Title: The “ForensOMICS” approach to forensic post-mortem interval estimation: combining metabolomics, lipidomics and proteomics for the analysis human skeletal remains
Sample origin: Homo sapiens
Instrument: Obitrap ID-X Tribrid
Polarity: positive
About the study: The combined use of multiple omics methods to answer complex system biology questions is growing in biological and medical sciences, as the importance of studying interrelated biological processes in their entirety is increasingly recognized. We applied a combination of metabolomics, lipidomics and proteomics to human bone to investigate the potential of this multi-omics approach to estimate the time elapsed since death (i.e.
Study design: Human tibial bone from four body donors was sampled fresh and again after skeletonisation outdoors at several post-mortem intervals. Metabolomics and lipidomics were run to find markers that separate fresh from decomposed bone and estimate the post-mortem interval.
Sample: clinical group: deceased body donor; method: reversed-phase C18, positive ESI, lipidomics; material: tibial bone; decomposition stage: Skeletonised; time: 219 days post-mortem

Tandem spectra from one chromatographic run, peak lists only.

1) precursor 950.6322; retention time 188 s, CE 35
<peak mz="108.0630" i="2"/>
<peak mz="125.0252" i="3"/>
<peak mz="133.0853" i="4"/>
<peak mz="197.9435" i="3"/>
<peak mz="203.1062" i="11"/>
<peak mz="230.8936" i="4"/>
<peak mz="259.1687" i="100"/>
<peak mz="312.2591" i="4"/>
<peak mz="351.7820" i="3"/>
<peak mz="394.7783" i="4"/>
<peak mz="527.3024" i="4"/>
<peak mz="626.8182" i="4"/>
<peak mz="890.6101" i="5"/>

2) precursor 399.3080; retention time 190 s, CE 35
<peak mz="63.0088" i="9"/>
<peak mz="399.3079" i="100"/>

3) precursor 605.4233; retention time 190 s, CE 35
<peak mz="97.8763" i="6"/>
<peak mz="121.9028" i="6"/>
<peak mz="605.4217" i="100"/>

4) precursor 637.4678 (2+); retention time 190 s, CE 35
<peak mz="117.0907" i="11"/>
<peak mz="133.0855" i="61"/>
<peak mz="173.4592" i="100"/>
<peak mz="177.1117" i="34"/>
<peak mz="199.1246" i="8"/>
<peak mz="217.1544" i="7"/>
<peak mz="221.1376" i="18"/>
<peak mz="243.1508" i="7"/>
<peak mz="265.1634" i="7"/>
<peak mz="341.3416" i="9"/>
<peak mz="629.4547" i="8"/>
<peak mz="679.4072" i="8"/>
<peak mz="916.5686" i="8"/>
<peak mz="993.7423" i="7"/>

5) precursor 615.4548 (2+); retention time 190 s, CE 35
<peak mz="117.0906" i="11"/>
<peak mz="131.0698" i="5"/>
<peak mz="133.0855" i="100"/>
<peak mz="134.0889" i="5"/>
<peak mz="173.4604" i="34"/>
<peak mz="177.1118" i="43"/>
<peak mz="199.1244" i="9"/>
<peak mz="221.1379" i="15"/>
<peak mz="353.2177" i="6"/>
<peak mz="472.2856" i="8"/>
<peak mz="607.4442" i="9"/>
<peak mz="615.4628" i="6"/>
<peak mz="764.2098" i="5"/>
<peak mz="786.5648" i="5"/>

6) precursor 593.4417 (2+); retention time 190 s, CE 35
<peak mz="117.0906" i="14"/>
<peak mz="133.0855" i="100"/>
<peak mz="134.0889" i="11"/>
<peak mz="173.4580" i="40"/>
<peak mz="173.4672" i="8"/>
<peak mz="177.1118" i="51"/>
<peak mz="178.1149" i="14"/>
<peak mz="199.1249" i="16"/>
<peak mz="221.1379" i="31"/>
<peak mz="341.3406" i="9"/>
<peak mz="450.7763" i="11"/>
<peak mz="585.4301" i="11"/>
<peak mz="905.6960" i="11"/>
<peak mz="949.7179" i="12"/>

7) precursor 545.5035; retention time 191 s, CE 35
<peak mz="349.2847" i="1"/>
<peak mz="527.4927" i="8"/>
<peak mz="545.5031" i="100"/>

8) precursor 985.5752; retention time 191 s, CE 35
<peak mz="97.9597" i="7"/>
<peak mz="205.1992" i="9"/>
<peak mz="280.2418" i="14"/>
<peak mz="310.0204" i="10"/>
<peak mz="319.9926" i="9"/>
<peak mz="609.3858" i="19"/>
<peak mz="655.3896" i="37"/>
<peak mz="739.1221" i="11"/>
<peak mz="756.4528" i="62"/>
<peak mz="801.4713" i="14"/>
<peak mz="802.4569" i="44"/>
<peak mz="869.5366" i="44"/>
<peak mz="915.5397" i="100"/>
<peak mz="916.5345" i="10"/>

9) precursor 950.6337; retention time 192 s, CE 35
<peak mz="126.9396" i="6"/>
<peak mz="168.9822" i="6"/>
<peak mz="203.1059" i="17"/>
<peak mz="227.0960" i="8"/>
<peak mz="259.1688" i="100"/>
<peak mz="636.0699" i="10"/>
<peak mz="806.4254" i="9"/>
<peak mz="890.8072" i="9"/>

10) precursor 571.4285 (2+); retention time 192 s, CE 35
<peak mz="117.0905" i="10"/>
<peak mz="133.0855" i="100"/>
<peak mz="173.4555" i="13"/>
<peak mz="173.4650" i="19"/>
<peak mz="177.1117" i="51"/>
<peak mz="199.1248" i="19"/>
<peak mz="221.1379" i="27"/>
<peak mz="265.1641" i="8"/>
<peak mz="309.1898" i="8"/>
<peak mz="341.3412" i="11"/>
<peak mz="428.2610" i="18"/>
<peak mz="554.4326" i="16"/>
<peak mz="696.4351" i="9"/>
<peak mz="948.7213" i="8"/>

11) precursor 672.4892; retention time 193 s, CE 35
<peak mz="87.0437" i="53"/>
<peak mz="89.0594" i="94"/>
<peak mz="109.1012" i="56"/>
<peak mz="133.0855" i="53"/>
<peak mz="177.1117" i="49"/>
<peak mz="213.1113" i="100"/>
<peak mz="227.1277" i="71"/>
<peak mz="258.7430" i="45"/>
<peak mz="383.2071" i="66"/>
<peak mz="401.2164" i="74"/>
<peak mz="469.3521" i="75"/>
<peak mz="519.2120" i="47"/>
<peak mz="631.7291" i="47"/>
<peak mz="639.4398" i="54"/>

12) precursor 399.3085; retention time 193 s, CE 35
<peak mz="65.0331" i="12"/>
<peak mz="90.0633" i="11"/>
<peak mz="144.0805" i="45"/>
<peak mz="156.1727" i="12"/>
<peak mz="205.2315" i="12"/>
<peak mz="209.9780" i="14"/>
<peak mz="374.7215" i="11"/>
<peak mz="399.3077" i="100"/>

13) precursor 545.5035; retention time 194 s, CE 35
<peak mz="349.2849" i="1"/>
<peak mz="527.4932" i="7"/>
<peak mz="545.5032" i="100"/>

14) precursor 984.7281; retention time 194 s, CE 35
<peak mz="97.1017" i="50"/>
<peak mz="131.0269" i="76"/>
<peak mz="133.0393" i="63"/>
<peak mz="185.8901" i="75"/>
<peak mz="211.1443" i="82"/>
<peak mz="314.3498" i="82"/>
<peak mz="409.2309" i="86"/>
<peak mz="507.8873" i="88"/>
<peak mz="816.7510" i="87"/>
<peak mz="876.1424" i="100"/>

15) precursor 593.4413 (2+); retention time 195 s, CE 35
<peak mz="133.0855" i="33"/>
<peak mz="151.6479" i="5"/>
<peak mz="162.4079" i="6"/>
<peak mz="173.4606" i="100"/>
<peak mz="173.4687" i="13"/>
<peak mz="177.1118" i="13"/>
<peak mz="177.3031" i="7"/>
<peak mz="199.1254" i="8"/>
<peak mz="221.1377" i="8"/>
<peak mz="278.8277" i="7"/>
<peak mz="295.3157" i="6"/>
<peak mz="323.7750" i="6"/>
<peak mz="363.2101" i="7"/>
<peak mz="1059.1981" i="7"/>

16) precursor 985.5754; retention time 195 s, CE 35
<peak mz="360.7730" i="9"/>
<peak mz="481.2711" i="8"/>
<peak mz="491.3228" i="12"/>
<peak mz="492.3277" i="11"/>
<peak mz="608.3813" i="12"/>
<peak mz="609.3840" i="20"/>
<peak mz="654.3911" i="13"/>
<peak mz="655.3890" i="26"/>
<peak mz="755.4521" i="16"/>
<peak mz="756.4537" i="46"/>
<peak mz="801.4582" i="12"/>
<peak mz="802.4565" i="54"/>
<peak mz="869.5349" i="49"/>
<peak mz="915.5416" i="100"/>

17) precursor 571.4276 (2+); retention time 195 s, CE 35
<peak mz="125.0354" i="7"/>
<peak mz="131.0699" i="8"/>
<peak mz="133.0854" i="60"/>
<peak mz="157.6279" i="7"/>
<peak mz="173.4564" i="100"/>
<peak mz="173.4660" i="74"/>
<peak mz="177.1118" i="36"/>
<peak mz="185.4962" i="9"/>
<peak mz="262.8581" i="9"/>
<peak mz="292.7413" i="10"/>
<peak mz="309.2951" i="9"/>
<peak mz="328.5179" i="8"/>
<peak mz="331.3082" i="10"/>
<peak mz="560.3737" i="9"/>

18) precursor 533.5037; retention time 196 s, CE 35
<peak mz="515.4926" i="7"/>
<peak mz="533.5029" i="100"/>

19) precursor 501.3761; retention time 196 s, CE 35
<peak mz="133.9869" i="18"/>
<peak mz="150.9170" i="20"/>
<peak mz="224.2390" i="21"/>
<peak mz="265.1024" i="20"/>
<peak mz="286.2495" i="25"/>
<peak mz="323.3287" i="20"/>
<peak mz="402.2030" i="24"/>
<peak mz="501.3766" i="100"/>

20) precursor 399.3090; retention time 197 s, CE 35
<peak mz="81.0572" i="10"/>
<peak mz="142.9954" i="10"/>
<peak mz="157.0611" i="10"/>
<peak mz="173.0960" i="12"/>
<peak mz="191.1059" i="22"/>
<peak mz="210.2503" i="10"/>
<peak mz="227.1421" i="10"/>
<peak mz="266.8283" i="10"/>
<peak mz="338.1232" i="11"/>
<peak mz="381.3133" i="12"/>
<peak mz="388.2004" i="9"/>
<peak mz="399.3081" i="100"/>

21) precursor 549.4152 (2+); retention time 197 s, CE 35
<peak mz="117.0907" i="11"/>
<peak mz="133.0855" i="100"/>
<peak mz="147.3527" i="15"/>
<peak mz="147.3628" i="15"/>
<peak mz="173.4574" i="28"/>
<peak mz="177.1117" i="58"/>
<peak mz="199.1245" i="17"/>
<peak mz="221.1378" i="37"/>
<peak mz="243.1509" i="14"/>
<peak mz="406.2486" i="19"/>
<peak mz="547.3322" i="14"/>
<peak mz="591.3577" i="15"/>
<peak mz="635.3828" i="13"/>
<peak mz="816.6353" i="10"/>

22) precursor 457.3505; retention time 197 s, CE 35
<peak mz="103.9031" i="7"/>
<peak mz="276.7130" i="6"/>
<peak mz="289.0984" i="30"/>
<peak mz="345.1613" i="49"/>
<peak mz="401.2238" i="100"/>
<peak mz="428.4448" i="7"/>
<peak mz="457.3507" i="32"/>

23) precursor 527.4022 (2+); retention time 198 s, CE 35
<peak mz="133.0855" i="100"/>
<peak mz="173.4591" i="50"/>
<peak mz="177.1117" i="54"/>
<peak mz="199.1248" i="26"/>
<peak mz="221.1378" i="34"/>
<peak mz="327.2005" i="16"/>
<peak mz="341.3412" i="13"/>
<peak mz="353.2164" i="10"/>
<peak mz="384.2352" i="23"/>
<peak mz="385.3676" i="10"/>
<peak mz="510.4073" i="23"/>
<peak mz="547.3318" i="19"/>
<peak mz="591.3568" i="17"/>
<peak mz="635.3828" i="16"/>

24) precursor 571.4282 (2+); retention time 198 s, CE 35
<peak mz="133.0856" i="100"/>
<peak mz="173.4585" i="82"/>
<peak mz="177.1117" i="54"/>
<peak mz="199.1250" i="25"/>
<peak mz="221.1380" i="51"/>
<peak mz="221.6400" i="15"/>
<peak mz="341.3423" i="20"/>
<peak mz="372.2314" i="24"/>
<peak mz="428.2620" i="24"/>
<peak mz="554.4335" i="37"/>
<peak mz="679.4089" i="17"/>
<peak mz="948.7219" i="16"/>
<peak mz="993.7468" i="15"/>
<peak mz="1101.2610" i="16"/>

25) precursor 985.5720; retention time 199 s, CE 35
<peak mz="223.1246" i="2"/>
<peak mz="231.9869" i="3"/>
<peak mz="265.9537" i="3"/>
<peak mz="291.7151" i="3"/>
<peak mz="555.8757" i="3"/>
<peak mz="608.3838" i="5"/>
<peak mz="647.9908" i="3"/>
<peak mz="654.3863" i="3"/>
<peak mz="755.4477" i="4"/>
<peak mz="762.8740" i="3"/>
<peak mz="801.4536" i="7"/>
<peak mz="868.5290" i="9"/>
<peak mz="914.5381" i="10"/>
<peak mz="985.5742" i="100"/>

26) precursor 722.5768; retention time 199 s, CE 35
<peak mz="86.0967" i="100"/>
<peak mz="199.1815" i="9"/>
<peak mz="227.1765" i="8"/>
<peak mz="231.1715" i="71"/>
<peak mz="245.1874" i="6"/>
<peak mz="344.2565" i="10"/>
<peak mz="419.3664" i="36"/>
<peak mz="447.3612" i="40"/>
<peak mz="465.3713" i="11"/>
<peak mz="560.4458" i="5"/>
<peak mz="564.4398" i="21"/>
<peak mz="578.4559" i="20"/>
<peak mz="649.5300" i="14"/>
<peak mz="677.5248" i="37"/>

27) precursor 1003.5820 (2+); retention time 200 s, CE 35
<peak mz="173.4589" i="100"/>
<peak mz="186.0760" i="11"/>
<peak mz="204.0860" i="15"/>
<peak mz="245.6597" i="7"/>
<peak mz="261.9246" i="6"/>
<peak mz="319.7984" i="6"/>
<peak mz="471.3634" i="8"/>
<peak mz="596.3051" i="14"/>
<peak mz="1105.4087" i="7"/>
<peak mz="1351.4821" i="7"/>
<peak mz="1438.2451" i="6"/>
<peak mz="1802.0638" i="20"/>
<peak mz="1803.0771" i="29"/>
<peak mz="1804.0585" i="9"/>

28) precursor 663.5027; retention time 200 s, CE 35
<peak mz="86.0961" i="95"/>
<peak mz="213.1594" i="19"/>
<peak mz="217.1537" i="44"/>
<peak mz="327.0781" i="42"/>
<peak mz="383.1417" i="45"/>
<peak mz="419.3614" i="22"/>
<peak mz="439.2030" i="71"/>
<peak mz="447.3597" i="37"/>
<peak mz="495.2668" i="100"/>
<peak mz="541.2451" i="17"/>
<peak mz="551.3278" i="42"/>
<peak mz="564.4374" i="18"/>
<peak mz="576.2548" i="19"/>
<peak mz="607.3890" i="64"/>

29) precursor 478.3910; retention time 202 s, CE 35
<peak mz="71.0855" i="100"/>
<peak mz="80.0326" i="83"/>
<peak mz="133.0857" i="77"/>
<peak mz="150.1475" i="78"/>
<peak mz="215.8900" i="89"/>
<peak mz="217.1229" i="87"/>
<peak mz="466.8455" i="81"/>

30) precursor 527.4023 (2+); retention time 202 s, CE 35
<peak mz="133.0855" i="100"/>
<peak mz="173.4583" i="45"/>
<peak mz="177.1118" i="44"/>
<peak mz="199.1248" i="21"/>
<peak mz="221.1378" i="33"/>
<peak mz="243.1512" i="13"/>
<peak mz="341.3418" i="14"/>
<peak mz="384.2354" i="27"/>
<peak mz="510.4074" i="23"/>
<peak mz="547.3328" i="14"/>
<peak mz="591.3586" i="12"/>
<peak mz="635.3841" i="13"/>
<peak mz="652.4100" i="11"/>
<peak mz="679.4095" i="12"/>
